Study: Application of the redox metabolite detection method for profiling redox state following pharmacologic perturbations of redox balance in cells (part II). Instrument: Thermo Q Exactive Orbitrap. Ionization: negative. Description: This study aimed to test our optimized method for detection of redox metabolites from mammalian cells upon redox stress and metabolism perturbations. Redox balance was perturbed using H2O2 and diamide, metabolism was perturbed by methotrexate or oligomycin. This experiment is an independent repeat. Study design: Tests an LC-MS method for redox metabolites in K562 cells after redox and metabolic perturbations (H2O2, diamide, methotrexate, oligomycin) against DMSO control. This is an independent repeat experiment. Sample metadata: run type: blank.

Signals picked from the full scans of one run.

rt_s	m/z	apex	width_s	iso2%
213	224.907	1.6e4	17	-
213	330.922	1.5e4	11	-
213	283.192	1.5e4	4	-
213	395.091	1.4e4	17	-
215	206.163	2.4e4	39	-
215	178.096	2.3e4	20	-
215	423.223	2.3e4	7	-
215	309.102	2.2e4	7	-
215	124.040	2.0e4	15	-
215	109.030	2.0e4	11	-
215	305.994	1.7e4	15	-
215	328.169	1.7e4	11	-
215	309.280	1.7e4	9	-
215	134.036	1.5e4	9	-
215	461.335	1.4e4	4	-
218	113.036	2.8e4	26	-
218	181.087	2.7e4	26	-
218	240.144	2.5e4	28	-
218	133.014	1.7e4	9	-
218	272.883	1.6e4	9	-
218	289.891	1.6e4	7	-
218	299.259	1.5e4	7	-
218	352.895	1.5e4	9	-
218	423.183	1.5e4	24	-
220	327.986	2.9e4	12	-
220	109.942	2.2e4	37	-
220	116.940	2.1e4	15	-
220	78.959	1.9e4	9	-
220	321.107	1.9e4	7	-
220	276.901	1.7e4	9	-
220	239.202	1.6e4	7	-
220	123.009	1.6e4	15	-
220	260.929	1.6e4	11	-
220	327.954	1.4e4	4	-
220	429.323	1.4e4	15	-
221	273.076	2.0e4	9	-
222	466.989	2.9e4	20	-
222	163.040	2.4e4	42	-
222	243.160	2.2e4	17	-
222	182.964	2.0e4	17	-
222	256.927	1.8e4	13	-
222	365.178	1.6e4	15	-
222	255.197	1.6e4	7	-
222	231.176	1.5e4	11	-
222	137.061	1.5e4	11	-
222	353.201	1.4e4	11	-
224	354.879	2.7e4	7	-
224	313.910	2.4e4	13	-
224	327.191	2.3e4	20	-
224	211.098	2.2e4	9	-
224	462.994	2.1e4	11	-
224	140.072	1.9e4	24	-
224	281.257	1.6e4	4	-
224	330.922	1.5e4	9	-
224	153.056	1.5e4	9	-
224	433.950	1.5e4	7	-
224	341.206	1.4e4	7	-
224	239.093	1.3e4	11	-
226	169.135	3.1e4	46	-
226	187.134	2.7e4	13	-
226	316.141	2.2e4	7	-
226	226.181	2.0e4	33	-
226	386.183	2.0e4	7	-
226	330.895	1.9e4	9	-
226	298.247	1.9e4	7	-
226	262.145	1.9e4	17	-
226	179.035	1.8e4	9	-
226	311.296	1.7e4	35	-
226	356.997	1.7e4	17	-
226	291.025	1.6e4	4	-
226	250.152	1.5e4	13	-
226	266.151	1.5e4	4	-
226	366.941	1.4e4	15	-
228	110.025	3.0e4	96	-
228	119.050	2.7e4	15	-
228	166.041	2.5e4	37	-
228	119.035	2.5e4	46	-
228	251.032	2.2e4	9	-
228	522.323	2.1e4	7	-
228	116.035	2.1e4	44	-
228	393.958	2.0e4	46	-
228	278.177	1.7e4	4	-
228	294.912	1.5e4	11	-
230	252.091	1.6e4	9	-
231	191.129	3.0e4	33	-
231	295.207	2.6e4	9	-
231	141.021	2.1e4	9	-
231	251.148	2.1e4	11	-
231	223.109	2.0e4	9	-
231	241.181	1.9e4	4	-
231	221.182	1.6e4	17	-
233	313.910	3.0e4	9	-
233	213.077	2.3e4	20	-
233	239.202	2.0e4	14	-
233	397.199	1.8e4	9	-
233	283.192	1.6e4	20	-
233	276.901	1.5e4	13	-
233	445.317	1.4e4	11	-
235	167.108	2.7e4	35	-
235	149.995	2.7e4	11	-
235	197.082	2.5e4	20	-
235	234.150	2.5e4	24	-
235	86.025	2.3e4	24	-
235	267.161	2.2e4	12	-
235	192.103	2.1e4	17	-
235	248.080	1.8e4	13	-
235	97.030	1.8e4	15	-
235	195.139	1.6e4	13	-
235	236.079	1.5e4	7	-
235	260.929	1.4e4	17	-
235	291.025	1.4e4	13	-
235	414.846	1.4e4	20	-
235	262.153	1.3e4	7	-
237	254.076	2.8e4	10	-
237	123.045	2.5e4	13	-
237	115.007	2.4e4	28	-
237	112.040	2.4e4	17	-
237	167.071	2.4e4	11	-
237	80.012	2.3e4	31	-
237	258.921	2.3e4	28	-
237	505.209	1.7e4	9	-
237	231.176	1.6e4	7	-
237	454.318	1.6e4	10	-
237	321.107	1.6e4	9	-
237	329.925	1.5e4	17	-
237	315.056	1.5e4	15	-
239	131.037	2.8e4	13	-
239	93.001	2.7e4	33	-
239	257.240	2.5e4	20	-
239	113.036	2.3e4	13	-
239	158.944	2.2e4	17	-
239	235.182	1.6e4	11	-
239	372.067	1.6e4	9	-
239	252.091	1.6e4	9	-
239	166.062	1.6e4	11	-
239	298.247	1.5e4	13	-
239	522.911	1.4e4	7	-
239	327.218	1.3e4	9	-
242	269.212	3.0e4	28	-
242	153.997	2.7e4	9	-
242	220.936	2.5e4	13	-
242	298.914	2.2e4	11	-
242	239.067	1.9e4	7	-
242	228.161	1.8e4	7	-
242	158.073	1.8e4	11	-
242	293.151	1.7e4	4	-
242	297.280	1.5e4	9	-
244	227.072	3.1e4	22	-
244	140.072	2.1e4	22	-
244	119.050	2.0e4	9	-
244	227.093	1.8e4	7	-
244	299.099	1.8e4	13	-
244	126.092	1.8e4	15	-
244	309.154	1.7e4	13	-
244	276.161	1.6e4	10	-
244	255.124	1.5e4	11	-
244	316.141	1.4e4	4	-
246	180.990	3.0e4	22	-
246	213.067	2.8e4	70	-
246	198.954	2.8e4	109	-
246	138.986	2.7e4	9	-
246	377.143	2.7e4	7	-
246	395.152	2.4e4	33	-
246	136.949	2.3e4	24	-
246	313.910	2.1e4	13	-
246	411.959	2.0e4	13	-
246	353.201	2.0e4	11	-
246	149.010	1.9e4	9	-
246	490.302	1.8e4	9	-
246	295.207	1.5e4	13	-
246	162.983	1.5e4	9	-
246	239.093	1.4e4	11	-
247	353.216	1.5e4	11	-
248	215.129	3.1e4	57	-
248	156.067	2.6e4	15	-
248	167.108	2.4e4	11	-
248	273.076	2.3e4	11	-
248	209.091	1.9e4	9	-
248	403.265	1.8e4	17	-
248	259.978	1.8e4	4	-
248	149.995	1.8e4	11	-
248	522.323	1.7e4	13	-
248	323.169	1.5e4	13	-
248	241.108	1.4e4	9	-
250	163.077	3.0e4	39	-
250	103.004	2.7e4	13	-
250	197.082	2.3e4	17	-
250	251.032	2.3e4	22	-
250	406.903	2.3e4	8	-
250	179.072	1.9e4	22	-
250	231.175	1.8e4	4	-
250	371.967	1.6e4	17	-
250	429.323	1.5e4	11	-
253	188.093	3.0e4	28	-
253	293.196	2.8e4	7	-
253	93.018	2.6e4	11	-
253	222.114	2.2e4	5	-
253	226.109	2.1e4	7	-
253	257.240	2.0e4	24	-
253	228.161	1.8e4	7	-
